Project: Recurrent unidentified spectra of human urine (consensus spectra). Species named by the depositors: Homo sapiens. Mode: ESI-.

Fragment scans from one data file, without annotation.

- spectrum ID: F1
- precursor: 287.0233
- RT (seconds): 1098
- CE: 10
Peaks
[207.066,12];
[287.023,999]
$$$$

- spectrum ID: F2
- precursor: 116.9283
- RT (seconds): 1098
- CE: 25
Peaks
[73.029,16];
[99.925,313];
[100.926,6];
[116.928,999]
$$$$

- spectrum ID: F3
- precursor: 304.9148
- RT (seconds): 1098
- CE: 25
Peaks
[146.961,340];
[174.956,999];
[248.924,21];
[261.112,23]
$$$$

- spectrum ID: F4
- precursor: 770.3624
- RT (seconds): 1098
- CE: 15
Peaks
[113.024,33];
[175.025,37];
[485.167,999];
[499.183,95];
[525.198,23];
[584.272,61]
$$$$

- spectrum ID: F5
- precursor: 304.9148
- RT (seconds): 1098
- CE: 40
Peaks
[118.966,112];
[146.961,999];
[174.956,138]
$$$$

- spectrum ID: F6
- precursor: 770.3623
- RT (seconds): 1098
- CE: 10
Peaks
[485.167,999];
[499.183,26];
[584.271,148]
$$$$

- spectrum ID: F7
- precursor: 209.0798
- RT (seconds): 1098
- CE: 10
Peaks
[59.014,20];
[89.024,16];
[141.092,762];
[165.128,30];
[169.123,27];
[209.080,999]
$$$$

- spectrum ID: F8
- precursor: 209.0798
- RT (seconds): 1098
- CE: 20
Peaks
[57.034,26];
[59.014,24];
[141.092,999];
[165.092,24];
[165.128,23];
[169.123,35];
[209.080,93]
$$$$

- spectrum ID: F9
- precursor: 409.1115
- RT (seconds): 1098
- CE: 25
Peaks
[85.029,38];
[113.023,174];
[164.083,29];
[175.024,43];
[193.035,23];
[219.102,23];
[233.081,54];
[279.135,25];
[306.036,26];
[335.092,84];
[341.124,230];
[342.126,32];
[363.086,105];
[363.107,999];
[364.110,141]
$$$$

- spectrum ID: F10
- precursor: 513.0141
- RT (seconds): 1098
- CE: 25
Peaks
[85.028,20];
[92.927,25];
[96.959,22];
[113.023,126];
[123.044,21];
[175.024,60];
[193.034,31];
[203.001,782];
[204.004,41];
[207.065,40];
[216.965,33];
[269.175,25];
[287.022,999];
[288.026,86];
[445.102,23];
[445.207,46];
[467.059,49];
[467.123,33]
$$$$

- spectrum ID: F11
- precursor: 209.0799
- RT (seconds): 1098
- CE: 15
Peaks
[57.034,20];
[59.014,22];
[141.092,999];
[165.092,28];
[165.128,23];
[169.123,53];
[209.080,280]
$$$$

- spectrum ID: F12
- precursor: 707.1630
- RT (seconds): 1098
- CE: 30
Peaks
[85.028,21];
[113.023,133];
[175.023,35];
[203.001,42];
[207.065,105];
[287.022,999];
[288.025,77];
[309.004,37]
$$$$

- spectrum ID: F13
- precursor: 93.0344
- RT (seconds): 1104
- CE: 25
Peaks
[65.039,22];
[93.034,999]
$$$$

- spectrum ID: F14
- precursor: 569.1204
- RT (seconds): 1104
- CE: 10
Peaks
[393.087,9];
[491.088,15];
[523.114,133];
[569.119,999]
$$$$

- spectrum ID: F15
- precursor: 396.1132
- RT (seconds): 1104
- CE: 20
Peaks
[113.024,9];
[228.010,9];
[316.156,53];
[396.112,999]
$$$$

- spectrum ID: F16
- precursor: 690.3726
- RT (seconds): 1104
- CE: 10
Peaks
[405.177,999];
[504.282,64]
$$$$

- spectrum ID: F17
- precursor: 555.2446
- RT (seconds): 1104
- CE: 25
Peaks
[96.958,7];
[113.023,18];
[175.023,7];
[555.244,999]
$$$$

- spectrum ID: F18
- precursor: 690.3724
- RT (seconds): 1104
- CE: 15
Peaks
[405.177,999];
[419.192,26];
[504.282,33]
$$$$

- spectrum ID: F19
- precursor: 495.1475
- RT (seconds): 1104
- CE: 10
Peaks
[175.025,21];
[427.159,913];
[449.141,90];
[459.096,34];
[495.146,999]
$$$$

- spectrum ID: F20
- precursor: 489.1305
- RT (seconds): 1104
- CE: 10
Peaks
[113.024,11];
[175.025,24];
[443.124,249];
[489.130,999]
$$$$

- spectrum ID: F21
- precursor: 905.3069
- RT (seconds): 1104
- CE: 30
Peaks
[71.013,32];
[85.028,31];
[113.023,183];
[175.024,93];
[193.034,24];
[316.092,192];
[331.116,999];
[332.118,32];
[507.148,739];
[508.151,42]
$$$$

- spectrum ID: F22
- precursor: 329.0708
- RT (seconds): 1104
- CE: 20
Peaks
[79.957,9];
[215.002,30];
[262.121,9];
[283.087,27];
[311.082,40];
[311.150,5];
[314.077,6];
[329.070,999]
$$$$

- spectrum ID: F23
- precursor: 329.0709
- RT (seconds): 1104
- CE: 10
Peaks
[311.082,8];
[329.071,999]
$$$$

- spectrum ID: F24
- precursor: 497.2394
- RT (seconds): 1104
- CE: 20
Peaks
[96.959,13];
[113.023,41];
[116.927,16];
[175.023,27];
[193.034,16];
[429.175,25];
[429.212,32];
[497.238,999]
$$$$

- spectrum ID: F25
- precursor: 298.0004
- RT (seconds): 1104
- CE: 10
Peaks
[230.013,999];
[231.016,66];
[298.002,50]
$$$$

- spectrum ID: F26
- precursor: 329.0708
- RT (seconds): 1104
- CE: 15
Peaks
[262.121,6];
[283.087,9];
[311.082,24];
[329.071,999]
$$$$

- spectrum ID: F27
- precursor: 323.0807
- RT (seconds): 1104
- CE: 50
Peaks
[59.013,30];
[63.962,209];
[64.969,58];
[71.013,178];
[79.957,74];
[80.964,737];
[85.028,23];
[90.985,999];
[96.959,29];
[123.044,100];
[125.872,21];
[135.044,25];
[136.076,28];
[146.960,28];
[147.044,83];
[161.023,23]
$$$$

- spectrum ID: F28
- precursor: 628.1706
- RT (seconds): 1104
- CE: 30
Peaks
[79.956,35];
[113.023,117];
[150.055,116];
[175.023,47];
[230.012,999];
[231.015,57];
[307.165,36];
[320.077,271];
[321.080,30]
$$$$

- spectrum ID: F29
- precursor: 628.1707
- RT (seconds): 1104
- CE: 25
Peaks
[113.023,44];
[150.055,45];
[175.023,29];
[230.012,999];
[231.015,59];
[320.077,195]
$$$$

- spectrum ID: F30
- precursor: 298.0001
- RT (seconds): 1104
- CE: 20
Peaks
[79.956,21];
[150.055,48];
[230.012,999];
[231.016,72]
$$$$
